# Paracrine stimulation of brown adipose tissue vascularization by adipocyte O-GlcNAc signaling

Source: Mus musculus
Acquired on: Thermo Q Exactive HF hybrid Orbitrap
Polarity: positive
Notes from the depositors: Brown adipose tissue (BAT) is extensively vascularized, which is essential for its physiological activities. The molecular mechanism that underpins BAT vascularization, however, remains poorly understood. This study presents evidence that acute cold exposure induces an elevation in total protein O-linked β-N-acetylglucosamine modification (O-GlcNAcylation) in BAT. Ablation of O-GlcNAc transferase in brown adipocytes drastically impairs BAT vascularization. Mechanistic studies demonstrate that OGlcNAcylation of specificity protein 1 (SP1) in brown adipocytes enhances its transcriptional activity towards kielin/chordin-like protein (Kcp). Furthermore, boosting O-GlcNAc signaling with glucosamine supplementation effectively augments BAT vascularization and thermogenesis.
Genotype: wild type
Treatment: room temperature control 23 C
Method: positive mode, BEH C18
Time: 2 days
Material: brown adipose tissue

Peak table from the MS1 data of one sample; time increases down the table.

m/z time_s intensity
243.1010 43 2.7e6
270.9807 43 2.1e6
138.0430 43 1.7e6
209.0602 43 1.1e6
241.1547 43 1.1e6
199.0465 43 1.0e6
344.1338 43 9.2e5
254.1248 43 8.9e5
307.0438 43 8.1e5
267.0587 43 6.9e5
190.1075 43 5.5e5
206.1023 43 4.8e5
236.0181 43 4.3e5
250.1286 43 3.6e5
121.0141 43 3.1e5
222.0544 43 3.0e5
326.0295 43 1.2e6
208.1334 43 6.2e5
174.5356 43 4.1e5
395.9954 43 4.0e5
110.0350 43 3.6e5
273.9889 43 3.2e5
218.5436 43 3.1e5
119.0493 44 1.8e6
307.0957 44 1.7e6
147.0443 44 1.6e6
156.0422 44 1.6e6
318.1195 44 1.5e6
278.0553 44 7.0e5
91.0543 44 6.8e5
156.0363 44 5.5e5
95.0493 44 5.0e5
122.0966 44 4.6e5
260.1969 44 4.0e5
241.0217 44 3.9e5
450.1624 44 3.7e5
256.0162 44 3.1e5
104.0530 44 3.5e6
312.1111 44 1.6e6
271.9885 44 6.4e5
151.0580 44 5.4e5
136.4981 44 4.9e5
275.0729 44 4.5e5
310.1759 44 3.9e5
137.5172 44 3.8e5
279.9875 44 3.1e5
242.0275 44 3.0e5
151.0559 44 3.0e5
140.0683 45 2.7e6
262.1649 45 1.1e6
286.0967 45 4.0e5
128.5119 45 3.8e5
156.0423 45 2.0e6
112.0282 45 1.8e6
239.0213 45 1.6e6
163.0183 45 5.3e5
196.9755 45 4.9e5
154.0379 45 4.3e5
189.0372 45 3.9e5
184.0946 45 3.5e5
269.0544 45 3.2e5
191.9718 46 3.6e6
192.9797 46 3.3e6
177.0072 46 1.1e6
145.9662 46 4.2e5
115.9557 46 3.5e5
121.0146 46 3.3e5
141.9588 46 4.1e6
175.0019 46 2.9e6
159.0279 46 2.0e6
295.0662 46 4.8e5
95.5231 46 3.5e5
182.9854 48 1.4e6
110.0089 48 3.1e5
326.1081 48 2.2e6
128.9509 48 2.2e6
210.9598 48 5.7e5
308.0976 48 5.7e5
116.9721 48 5.3e5
186.9812 48 4.8e5
348.0901 48 4.3e5
145.9546 48 3.5e5
290.0871 49 6.5e5
113.9639 50 2.2e6
184.9858 50 1.2e6
159.9694 50 1.1e6
170.9819 50 8.8e5
125.9864 50 7.8e5
125.0390 50 4.0e5
140.9619 50 3.8e5
158.9980 50 3.5e5
161.9698 50 3.4e5
96.9611 50 1.2e6
126.9717 50 1.2e6
310.1131 50 1.1e6
142.9666 50 1.1e6
97.9689 50 8.7e5
260.0530 50 7.2e5
173.9806 50 5.4e5
98.9615 50 4.0e5
274.0687 50 3.0e5
178.0712 51 2.3e6
190.9878 51 6.3e5
318.0584 51 3.0e5
128.9509 51 2.7e6
292.1026 51 3.1e5
114.9717 52 1.5e6
160.1334 52 1.2e6
84.9598 52 1.0e6
143.9592 52 9.5e5
139.9635 52 3.4e5
184.0277 52 3.2e5
98.9843 52 4.3e6
163.9768 52 1.6e6
149.9612 52 8.8e5
158.9616 52 5.8e5
131.9506 52 5.0e5
274.0921 52 4.0e5
244.0929 52 3.5e5
121.0078 52 3.1e5
335.0736 53 1.3e6
277.1030 53 5.0e5
259.0939 53 3.5e5
255.0646 53 3.2e5
219.0976 53 3.0e5
154.9418 53 3.0e5
127.0391 54 3.9e6
225.0159 54 3.9e6
204.1232 54 3.5e6
193.9302 54 1.2e6
224.9485 54 1.2e6
238.9276 54 6.3e5
215.9482 54 4.8e5
275.0525 55 4.6e6
138.0492 55 1.0e6
198.0433 55 9.8e5
191.0317 55 4.5e5
157.0109 55 4.3e5
535.0831 55 3.6e5
368.0408 55 2.8e6
521.0673 55 2.4e6
283.0187 55 1.9e6
347.8492 55 9.9e5
338.0303 55 9.0e5
348.8570 55 6.4e5
281.8986 55 6.4e5
267.8830 55 5.0e5
291.9067 55 4.9e5
430.8617 55 4.7e5
303.0473 55 4.0e5
141.0547 55 3.4e5
279.0474 55 3.0e5
332.8846 55 3.0e5
290.8989 55 3.0e5
445.8264 56 1.9e6
273.0369 56 1.9e6
219.0054 56 1.8e6
237.0159 56 1.5e6
120.9663 56 1.1e6
359.0137 56 8.4e5
298.9927 56 8.3e5
503.0567 56 6.7e5
509.9028 56 6.7e5
140.9948 56 6.2e5
641.7802 56 6.0e5
116.9948 56 5.7e5
198.9655 56 5.1e5
378.1158 56 4.9e5
146.0813 56 4.6e5
99.9883 56 4.5e5
410.0880 56 4.1e5
543.8041 56 4.0e5
85.0285 56 3.9e5
341.0031 56 3.9e5
510.9109 56 3.9e5
285.0749 56 3.7e5
416.8729 56 3.6e5
252.9185 56 3.3e5
233.0421 56 3.1e5
255.0264 56 3.0e5
128.0424 56 2.9e5
249.8724 56 4.0e5
295.8778 56 3.8e5
250.8802 57 3.8e5
212.0588 57 1.4e6
173.0211 57 1.3e6
383.0848 58 1.4e6
215.9118 58 8.5e5
145.0497 58 8.5e5
97.0286 58 6.6e5
136.9313 58 4.7e5
197.9013 58 3.4e5
234.9080 58 3.1e5
441.1108 58 2.9e5
229.9274 58 1.2e6
221.0591 58 6.4e5
201.9326 58 4.5e5
267.0124 58 3.9e5
198.9091 58 3.2e5
324.0589 59 1.2e6
